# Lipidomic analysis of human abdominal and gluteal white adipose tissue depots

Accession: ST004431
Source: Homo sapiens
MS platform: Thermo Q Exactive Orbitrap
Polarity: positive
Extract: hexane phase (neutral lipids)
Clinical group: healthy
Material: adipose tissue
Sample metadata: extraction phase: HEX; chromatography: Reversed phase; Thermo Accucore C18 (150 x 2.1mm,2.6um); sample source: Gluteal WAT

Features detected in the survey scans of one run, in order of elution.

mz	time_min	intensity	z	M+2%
484.3813	5.84	2.5e5	-	-
392.3744	5.84	2.3e5	-	-
729.5931	5.84	2.2e5	-	-
298.3112	5.84	1.9e5	-	-
375.3476	5.84	1.4e5	-	-
852.6933	5.84	8.7e4	-	-
772.6163	5.88	4.9e5	-	-
932.6270	5.88	4.9e5	1	-
829.6187	5.88	3.0e5	1	-
938.5856	5.88	1.5e5	-	-
836.7364	5.88	6.7e4	-	-
505.3650	5.92	3.6e5	-	-
386.4001	5.92	1.3e5	-	-
642.5316	5.92	7.7e4	-	-
728.5897	5.97	5.1e5	-	-
460.3072	5.97	2.5e5	-	-
338.3423	6.02	8.5e5	1	-
477.3337	6.02	4.4e5	-	-
424.8982	6.02	1.8e5	-	-
331.3213	6.02	1.5e5	-	-
519.3602	6.02	1.4e5	-	-
740.6404	6.02	8.9e4	-	-
538.1464	6.02	8.8e4	-	-
257.1906	6.02	8.1e4	-	-
458.3493	6.02	6.8e4	-	-
684.5631	6.06	4.5e5	1	-
497.2593	6.06	1.4e5	-	-
774.6232	6.06	7.8e4	-	-
674.4133	6.06	6.7e4	-	-
253.1804	6.06	6.6e4	-	-
627.5411	6.06	6.5e4	-	-
302.2332	6.06	6.2e4	-	-
702.2153	6.10	1.1e6	1	44
481.2854	6.10	4.8e5	1	-
364.3583	6.10	1.5e5	-	-
492.8856	6.10	9.6e4	-	-
483.8439	6.10	7.3e4	-	-
504.3615	6.15	1.2e6	-	-
640.5370	6.15	4.1e5	1	-
490.3466	6.15	9.4e4	-	-
